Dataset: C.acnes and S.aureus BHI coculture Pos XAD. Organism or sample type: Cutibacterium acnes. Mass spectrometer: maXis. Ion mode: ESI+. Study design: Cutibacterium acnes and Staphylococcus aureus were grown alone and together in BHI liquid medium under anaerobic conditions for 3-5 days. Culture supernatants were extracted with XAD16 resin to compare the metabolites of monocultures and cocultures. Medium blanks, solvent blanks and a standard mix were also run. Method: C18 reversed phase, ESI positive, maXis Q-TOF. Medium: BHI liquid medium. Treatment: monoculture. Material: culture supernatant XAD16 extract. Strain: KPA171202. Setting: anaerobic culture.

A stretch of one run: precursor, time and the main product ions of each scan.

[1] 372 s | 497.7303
m/z	Abundance
116.072	100
120.080	15
126.024	15
136.077	47
208.064	25
209.130	15
229.158	19
233.129	44
234.130	18
244.093	31
248.089	25
261.120	19
319.244	24
337.249	40
338.250	15
359.118	32
461.167	17
462.265	68

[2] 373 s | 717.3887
m/z	Abundance
169.133	12
197.128	6
229.155	8
245.113	100
246.117	13
310.140	14
342.180	10
381.212	19
409.207	47
410.210	12
455.263	14
480.279	14
508.275	45
509.280	14
583.324	42
584.327	16
607.344	12
682.389	6

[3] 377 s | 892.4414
m/z	Abundance
205.100	21
215.138	19
222.123	100
223.121	13
229.155	25
245.116	27
250.118	84
284.123	33
344.182	15
369.212	14
397.209	56
398.204	13
462.266	16
496.272	28
497.285	10
583.325	13
643.331	86
644.336	21

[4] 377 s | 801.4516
m/z	Abundance
197.128	5
212.102	3
215.141	4
229.155	9
230.111	5
244.127	7
263.140	17
326.205	3
344.182	4
360.192	100
361.197	23
412.182	7
452.184	6
453.187	3
459.257	4
537.298	3
638.351	12
799.503	6

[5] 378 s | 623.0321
m/z	Abundance
269.939	4
289.941	7
329.958	4
331.953	9
351.961	8
353.955	6
393.970	22
413.977	15
415.971	12
455.988	17
457.986	5
475.994	21
477.989	40
540.006	100
541.008	11
558.017	30
559.021	5
623.033	95

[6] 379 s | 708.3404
m/z	Abundance
133.088	9
183.146	11
212.099	13
215.140	8
229.155	100
230.114	13
241.081	37
244.128	19
245.114	25
259.095	17
302.132	12
330.125	23
332.165	8
375.138	14
428.214	12
440.250	26
534.216	14
647.301	14

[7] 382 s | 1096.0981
m/z	Abundance
227.105	12
245.112	18
344.182	100
345.183	13
472.239	10
583.324	18
584.329	8
619.343	6
638.352	10
639.347	6
827.429	8
848.454	12
926.495	30
927.505	19
928.501	8
948.487	10
949.500	7
1032.604	10

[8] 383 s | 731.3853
m/z	Abundance
169.134	14
212.104	10
227.100	11
229.155	38
230.113	10
244.129	15
245.114	100
246.117	13
338.133	11
344.184	9
409.206	14
437.200	24
440.249	10
455.261	16
536.268	22
583.323	36
584.324	10
635.337	11

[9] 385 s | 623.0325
m/z	Abundance
269.938	4
289.942	7
329.958	6
331.953	13
351.957	9
393.969	22
395.962	4
413.976	11
415.970	15
455.986	17
457.981	7
475.995	16
477.988	37
478.988	5
540.005	92
541.009	15
558.018	29
623.032	100

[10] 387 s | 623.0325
m/z	Abundance
269.938	5
289.945	7
291.937	4
331.954	9
351.958	7
353.954	6
393.970	20
413.975	13
415.972	13
455.988	17
457.982	7
475.992	22
477.989	32
478.989	4
540.005	88
541.010	12
558.017	29
623.032	100

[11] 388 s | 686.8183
m/z	Abundance
167.082	9
183.150	8
185.092	7
212.103	22
215.138	8
229.155	100
230.160	16
244.128	8
245.112	27
343.195	6
384.142	9
440.251	30
453.158	12
455.270	7
516.206	7
534.221	12
583.332	8
647.306	9

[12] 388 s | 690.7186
m/z	Abundance
116.073	12
183.148	11
186.125	9
195.117	11
212.102	23
215.138	12
227.102	12
229.155	56
230.113	9
230.157	13
245.113	100
342.179	17
406.196	10
440.245	15
455.269	15
583.324	23
584.323	10
638.353	11

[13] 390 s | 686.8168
m/z	Abundance
120.082	6
167.083	8
185.093	9
212.103	20
215.143	8
229.154	100
230.158	10
244.129	7
245.113	12
309.148	6
343.199	7
384.138	7
423.230	6
440.247	28
441.253	8
534.214	10
600.237	8
622.024	7

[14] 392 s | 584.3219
m/z	Abundance
120.083	27
155.085	18
164.046	21
183.149	61
184.154	12
197.125	21
211.146	38
215.139	13
217.131	14
227.098	17
229.157	29
230.111	12
231.125	100
244.126	32
245.120	16
259.118	61
300.131	13
356.184	12

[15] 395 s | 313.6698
m/z	Abundance
116.071	11
156.103	7
178.060	10
180.064	3
183.151	3
188.046	4
206.056	37
207.057	4
211.142	3
229.152	3
231.082	3
267.162	3
273.133	100
274.138	19
275.139	3
301.128	14
302.136	3
303.125	3

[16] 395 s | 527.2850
m/z	Abundance
120.084	16
136.075	14
156.082	15
195.114	15
217.134	21
227.109	25
227.137	22
229.154	75
245.114	100
246.123	12
255.092	13
273.139	16
297.140	26
342.183	30
343.188	17
427.271	17
455.268	24
472.292	13

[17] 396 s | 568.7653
m/z	Abundance
141.105	10
155.082	12
169.096	15
186.124	100
187.124	14
201.122	47
214.119	31
229.157	18
230.114	27
256.129	12
284.125	73
312.156	34
330.167	12
369.210	24
397.206	42
398.205	11
429.235	12
496.276	14

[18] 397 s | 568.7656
m/z	Abundance
141.104	11
155.083	11
169.096	14
186.124	100
187.130	9
201.123	31
214.118	24
229.117	10
230.112	11
266.149	13
284.124	66
285.121	13
312.154	33
330.165	8
369.210	20
397.206	41
468.285	9
496.277	16

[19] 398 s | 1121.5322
m/z	Abundance
187.107	3
230.113	6
245.122	2
337.220	3
359.165	3
365.215	15
440.251	3
455.266	2
462.272	5
583.317	5
594.323	17
595.328	11
596.327	3
781.460	3
926.504	4
1104.502	8
1105.505	5
1121.531	100

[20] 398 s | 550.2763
m/z	Abundance
133.062	6
133.089	7
136.079	6
155.084	24
183.150	27
213.087	13
214.089	7
229.154	7
230.114	100
231.115	11
234.113	10
244.129	6
252.136	17
337.224	47
338.228	14
359.159	23
365.217	27
506.232	6

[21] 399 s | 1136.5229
m/z	Abundance
229.153	13
284.120	21
397.207	37
462.265	13
496.274	30
497.230	14
497.278	14
610.315	26
625.322	18
709.389	21
825.434	62
826.447	29
827.441	20
923.414	100
924.416	55
1038.543	30
1039.553	12
1136.520	89

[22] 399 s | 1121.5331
m/z	Abundance
204.084	5
230.109	8
244.129	8
245.111	12
337.215	5
344.187	9
365.215	10
366.220	8
560.260	6
583.321	9
594.322	16
595.325	17
596.323	6
827.429	5
926.489	6
1104.504	10
1105.496	6
1121.533	100

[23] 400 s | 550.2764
m/z	Abundance
116.077	9
136.074	8
155.081	31
183.148	29
206.112	10
213.085	17
229.156	11
230.112	100
231.118	21
240.169	12
244.127	17
245.107	8
252.134	15
337.222	50
338.226	12
359.162	26
365.214	31
506.229	8

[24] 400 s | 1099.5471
m/z	Abundance
183.149	5
229.154	7
230.114	25
244.127	6
245.114	5
252.139	5
337.221	41
338.229	9
344.181	16
359.159	16
365.217	66
366.223	16
440.250	14
506.222	8
594.324	100
595.322	41
596.333	6
871.441	6

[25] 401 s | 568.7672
m/z	Abundance
141.103	15
155.083	12
169.097	15
186.124	100
187.126	13
201.123	39
214.119	27
256.131	8
266.151	12
284.123	70
285.128	9
312.156	34
330.166	10
369.213	21
397.207	39
398.210	9
429.235	9
496.275	18

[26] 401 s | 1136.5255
m/z	Abundance
284.120	19
397.212	33
496.278	34
497.281	11
527.217	11
610.319	25
625.318	11
640.296	12
709.389	25
710.391	12
825.439	51
826.440	27
827.444	13
923.416	90
924.413	46
925.422	16
1038.547	32
1136.526	100

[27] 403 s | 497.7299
m/z	Abundance
116.073	100
126.022	24
136.076	49
152.073	17
208.066	23
209.135	14
227.145	30
231.059	14
233.129	46
244.095	18
248.088	39
261.125	15
319.241	20
337.253	56
359.120	35
462.266	73
463.271	30
478.195	15

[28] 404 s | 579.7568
m/z	Abundance
133.086	5
141.103	12
147.080	5
169.097	7
186.124	100
187.125	13
201.124	10
214.119	19
229.158	7
245.114	5
284.121	22
312.152	6
326.201	4
353.232	4
369.207	6
397.198	5
398.204	5
462.261	5

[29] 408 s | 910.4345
m/z	Abundance
155.082	2
211.142	2
226.118	2
229.155	6
244.128	4
245.114	3
344.179	2
383.220	2
384.229	3
405.205	3
440.253	2
462.269	4
560.256	3
649.337	3
650.325	2
797.353	9
798.349	4
910.435	100

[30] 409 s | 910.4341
m/z	Abundance
116.072	1
215.137	1
226.115	1
228.117	1
229.155	4
230.111	2
230.157	1
244.128	2
245.119	2
326.204	1
383.229	4
384.228	3
405.207	3
462.274	2
649.335	2
797.346	9
798.359	4
910.433	100

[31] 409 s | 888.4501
m/z	Abundance
155.082	5
183.148	2
229.155	56
230.157	8
252.136	3
286.176	19
287.182	3
337.223	4
344.182	4
359.159	21
360.165	7
365.216	4
383.228	100
384.232	21
385.233	3
462.270	4
506.231	8
660.300	3

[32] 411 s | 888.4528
m/z	Abundance
155.082	4
227.099	4
229.154	61
230.119	4
230.158	6
244.130	7
245.113	6
274.092	7
286.176	16
287.180	5
337.223	5
344.183	6
359.159	26
360.168	5
383.229	100
384.231	17
385.232	4
506.225	8

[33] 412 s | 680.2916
m/z	Abundance
133.086	10
177.112	7
183.149	6
213.087	5
229.154	9
230.113	9
244.127	10
270.242	22
271.247	6
311.257	7
349.169	7
353.228	7
408.184	6
511.218	10
551.247	20
552.258	7
622.040	14
680.291	100

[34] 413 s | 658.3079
m/z	Abundance
120.082	6
133.085	4
134.091	5
183.151	5
211.142	5
227.105	5
229.153	7
244.129	7
245.112	100
246.113	11
267.133	34
268.137	6
303.180	11
304.181	3
331.173	3
360.188	3
397.200	4
560.260	4

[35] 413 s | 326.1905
m/z	Abundance
116.073	11
130.051	11
147.078	10
151.127	10
165.105	5
169.133	11
179.118	100
180.121	11
184.095	5
184.135	7
197.123	6
207.113	53
208.118	13
227.100	11
244.128	34
245.132	7
278.187	6
324.190	85

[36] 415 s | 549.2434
m/z	Abundance
136.080	9
147.077	16
169.130	11
183.145	12
195.075	16
198.088	10
229.153	100
240.098	13
241.078	22
242.085	13
244.096	34
244.126	13
355.124	18
356.115	9
369.141	21
373.136	10
374.163	21
501.187	10

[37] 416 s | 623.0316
m/z	Abundance
183.148	15
206.055	8
211.144	11
273.135	25
301.128	11
331.954	9
351.958	10
393.971	19
413.975	15
415.972	13
455.986	19
457.982	7
475.994	20
477.990	33
540.006	99
541.010	13
558.016	28
623.032	100

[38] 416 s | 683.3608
m/z	Abundance
213.085	9
229.154	2
230.113	100
231.114	11
244.130	3
327.190	3
355.186	11
622.025	4

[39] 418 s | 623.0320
m/z	Abundance
183.149	18
206.054	9
211.143	16
273.135	18
301.128	11
331.954	11
351.960	7
393.970	18
413.979	11
415.972	14
455.987	21
457.980	7
475.994	23
477.989	33
540.006	94
541.010	12
558.016	35
623.032	100

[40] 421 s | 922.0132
m/z	Abundance
197.126	5
211.144	5
217.134	5
229.157	15
244.128	19
245.111	7
274.087	7
302.170	5
344.183	9
366.133	5
462.265	37
463.281	9
480.283	6
498.300	6
560.274	7
648.341	6
920.416	5
922.011	100

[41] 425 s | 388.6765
m/z	Abundance
106.051	6
136.077	59
159.078	23
169.133	5
174.058	8
185.092	12
187.077	6
197.128	64
203.103	100
204.108	11
207.112	5
223.140	5
225.123	30
226.122	5
261.127	5
277.155	6
340.154	10
366.170	7

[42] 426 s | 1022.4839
m/z	Abundance
230.114	21
245.111	63
342.186	15
383.193	42
397.212	14
462.264	20
468.279	25
496.279	46
497.280	21
538.292	14
560.262	27
583.323	18
595.349	25
638.347	14
827.442	14
924.506	47
925.511	21
1022.483	100

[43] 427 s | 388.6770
m/z	Abundance
106.052	5
136.078	61
137.079	4
141.064	7
159.077	22
185.092	8
187.075	8
197.130	79
198.132	11
203.103	100
204.106	5
223.144	5
225.122	24
226.123	3
276.134	3
294.140	4
340.150	15
383.191	8

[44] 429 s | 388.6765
m/z	Abundance
106.053	4
120.082	4
136.077	55
137.081	3
141.068	4
159.079	20
185.095	8
187.071	9
188.071	3
197.129	85
198.133	8
203.102	100
204.105	9
225.124	19
294.146	5
340.148	7
366.163	5
383.193	5

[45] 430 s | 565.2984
m/z	Abundance
133.063	4
186.124	6
193.098	63
194.102	11
213.087	18
221.093	32
226.119	37
229.155	5
230.114	100
231.115	15
243.136	4
339.201	8
440.251	5
446.199	12
447.208	5
451.215	5
468.241	20
559.280	6

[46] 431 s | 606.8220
m/z	Abundance
119.051	11
136.077	24
155.083	22
183.147	14
217.132	19
227.101	20
229.153	27
230.113	100
231.118	19
245.125	12
252.134	13
337.221	42
338.229	12
342.182	13
344.181	31
365.222	19
455.272	13
486.269	10

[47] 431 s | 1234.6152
m/z	Abundance
213.121	10
227.108	9
322.148	10
365.215	17
411.185	15
440.246	11
527.277	9
560.263	9
574.252	12
583.322	11
594.327	25
595.339	17
776.348	19
798.331	43
799.320	29
926.497	9
1217.592	11
1234.615	100

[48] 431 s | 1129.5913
m/z	Abundance
193.096	11
203.104	22
221.093	30
229.153	12
230.115	29
329.179	17
446.205	73
447.202	16
468.245	27
559.285	50
560.289	17
688.332	100
689.333	34
798.334	15
801.415	60
802.418	36
900.484	43
901.486	29

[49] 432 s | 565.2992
m/z	Abundance
115.088	6
133.061	4
186.124	5
193.098	64
194.101	7
213.088	12
221.093	33
222.095	5
226.118	37
229.155	5
230.113	100
231.115	10
318.147	6
339.203	15
446.202	20
447.202	5
468.244	19
559.288	6

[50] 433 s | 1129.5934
m/z	Abundance
203.101	23
221.094	24
230.116	26
245.116	19
329.184	17
446.202	53
447.208	16
468.242	24
559.283	57
560.290	20
688.331	100
689.335	66
690.343	15
798.327	34
801.417	86
802.427	17
900.488	35
901.489	30

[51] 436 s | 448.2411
m/z	Abundance
133.068	18
136.082	9
138.050	16
170.063	17
183.080	7
193.100	14
197.132	9
201.172	10
207.118	9
231.146	8
233.063	7
237.119	30
252.125	13
349.174	97
350.172	19
351.180	9
388.174	8
448.241	100

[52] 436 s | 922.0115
m/z	Abundance
132.103	6
197.126	5
221.092	8
226.117	12
229.155	17
230.110	7
243.133	7
245.113	5
337.235	5
344.179	6
447.211	5
462.258	8
463.273	5
536.251	6
538.275	5
560.265	21
583.328	5
922.013	100

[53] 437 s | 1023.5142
m/z	Abundance
120.086	4
203.105	6
215.139	4
229.157	5
230.116	4
244.127	5
245.112	10
344.179	4
383.203	4
462.268	5
496.275	7
560.257	5
561.269	4
595.347	4
827.428	5
910.441	5
924.491	6
1023.516	100

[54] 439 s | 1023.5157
m/z	Abundance
229.157	5
230.116	3
244.129	3
245.117	6
383.189	3
383.230	5
384.220	3
405.213	4
462.266	4
496.265	4
560.266	6
583.320	2
595.350	4
638.346	3
640.302	2
827.425	6
910.439	3
1023.519	100

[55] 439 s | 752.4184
m/z	Abundance
201.123	11
229.122	12
229.156	17
230.110	10
231.078	22
244.129	100
245.129	11
248.111	10
287.210	14
315.206	32
316.216	8
412.258	26
440.254	23
462.264	8
474.166	17
511.326	20
512.324	9
587.249	8

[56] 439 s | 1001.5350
m/z	Abundance
187.113	5
215.140	5
217.133	8
229.153	39
230.154	5
244.126	9
245.126	11
286.172	16
326.206	5
375.185	6
383.228	100
384.233	16
462.261	6
472.242	9
538.282	5
560.264	15
591.308	6
627.345	15

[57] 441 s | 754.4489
m/z	Abundance
129.103	11
174.127	12
201.125	17
215.142	7
229.119	9
229.154	13
231.082	15
244.097	14
244.129	100
245.134	8
286.140	11
287.210	27
298.104	9
315.205	52
316.211	7
412.259	14
440.251	11
511.327	9

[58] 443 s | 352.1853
m/z	Abundance
121.085	11
123.057	6
140.038	20
140.068	7
175.088	29
178.064	5
179.120	74
180.122	10
189.110	6
193.097	100
194.086	7
194.104	13
221.095	5
235.106	46
236.118	7
275.128	5
306.129	5
309.149	7

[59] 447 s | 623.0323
m/z	Abundance
228.135	5
289.943	7
329.959	5
331.952	8
351.959	11
353.956	5
373.961	5
393.969	21
413.977	12
415.970	10
455.988	20
457.983	6
475.993	22
477.990	40
540.006	89
541.008	9
558.018	34
623.032	100

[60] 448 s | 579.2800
m/z	Abundance
126.024	5
138.049	5
155.085	5
187.106	5
188.071	6
215.140	8
223.156	8
229.147	5
235.103	7
285.129	5
335.156	18
337.251	5
382.173	27
383.191	6
432.210	52
433.209	18
462.270	7
579.278	100

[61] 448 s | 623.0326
m/z	Abundance
228.137	5
269.937	5
287.946	5
289.943	7
329.957	5
331.955	8
351.961	7
393.970	19
413.976	12
415.971	11
455.987	17
475.992	19
477.988	38
478.994	6
540.006	100
541.008	12
558.017	29
623.032	98

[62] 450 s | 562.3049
m/z	Abundance
120.085	16
199.108	34
217.134	40
227.102	25
229.121	16
229.155	92
245.128	24
261.159	12
295.165	50
326.169	18
342.181	14
344.179	53
358.211	14
392.211	14
427.269	12
455.268	12
486.271	15
560.264	100

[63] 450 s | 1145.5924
m/z	Abundance
229.157	6
244.128	4
254.148	2
344.190	3
455.258	3
462.262	3
516.294	2
538.275	5
540.292	4
560.263	8
583.325	6
584.328	2
585.330	3
653.374	3
654.387	2
781.442	3
852.495	2
1145.593	100

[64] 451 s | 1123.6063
m/z	Abundance
227.106	12
295.163	54
314.185	13
344.181	83
345.186	19
392.217	59
455.266	15
472.243	38
511.289	29
512.290	11
539.285	100
540.289	34
583.326	42
584.324	24
652.370	73
653.369	40
780.431	24
781.432	14

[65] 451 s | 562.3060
m/z	Abundance
199.108	15
217.133	13
227.102	14
229.115	13
229.155	57
230.113	5
242.147	6
245.132	23
261.159	9
295.164	20
344.178	10
345.178	7
358.213	8
392.217	7
427.278	8
455.266	7
486.281	11
560.263	100

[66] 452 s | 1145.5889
m/z	Abundance
230.116	7
230.151	6
244.133	9
345.189	6
365.212	6
376.194	11
440.244	6
478.262	6
481.274	6
511.289	6
538.285	12
539.289	6
560.257	22
561.267	5
583.318	11
792.391	5
1097.527	5
1145.587	100

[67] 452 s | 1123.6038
m/z	Abundance
295.164	73
314.182	15
344.180	70
392.217	54
393.221	20
454.226	13
455.265	15
472.241	42
511.289	21
512.298	13
539.288	100
540.286	29
560.258	15
583.323	42
584.323	21
652.374	81
653.375	28
780.421	31

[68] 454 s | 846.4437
m/z	Abundance
119.087	100
120.091	8
129.055	8
135.082	43
136.084	3
147.068	8
281.137	36
282.144	5
295.117	3
415.210	89
416.216	20
417.219	4
437.192	89
438.200	3

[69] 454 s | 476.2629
m/z	Abundance
107.087	15
116.070	4
119.087	100
120.089	12
121.088	3
129.057	4
133.067	9
135.082	48
136.081	10
157.103	5
229.094	4
246.126	4
247.104	4
251.044	4
281.138	6
329.122	4
415.207	4
432.226	6

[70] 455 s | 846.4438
m/z	Abundance
107.088	3
119.088	95
120.092	11
129.055	8
133.064	3
135.082	40
136.084	4
147.068	8
281.139	27
282.141	5
295.118	3
415.211	79
416.214	16
417.216	5
437.194	100
438.194	4
560.259	3
806.398	4

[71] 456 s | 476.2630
m/z	Abundance
107.090	13
119.087	100
120.091	14
135.081	41
136.073	7
154.162	6
155.092	6
171.081	6
184.077	9
210.094	6
229.152	9
235.143	6
252.109	5
259.115	5
296.193	5
416.184	5
432.203	5
461.234	5

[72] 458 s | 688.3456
m/z	Abundance
116.070	6
183.150	64
184.154	7
211.144	80
212.147	8
215.143	5
229.155	16
244.131	4
245.117	4
268.070	40
269.075	7
326.209	20
327.207	4
335.149	100
336.153	24
363.145	48
364.145	12
460.198	8

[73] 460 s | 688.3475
m/z	Abundance
116.075	8
183.150	74
184.153	7
211.145	40
212.148	9
229.155	14
244.127	5
250.060	4
268.070	33
269.071	3
326.208	16
335.149	100
336.155	17
337.154	3
363.143	54
364.147	16
460.197	9
573.281	4

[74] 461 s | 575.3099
m/z	Abundance
199.108	8
211.143	7
215.139	100
216.138	9
226.156	6
245.120	8
251.152	9
253.117	10
270.142	13
308.200	14
316.181	7
337.253	10
391.232	7
409.241	8
462.268	32
463.283	9
519.293	7
537.314	6
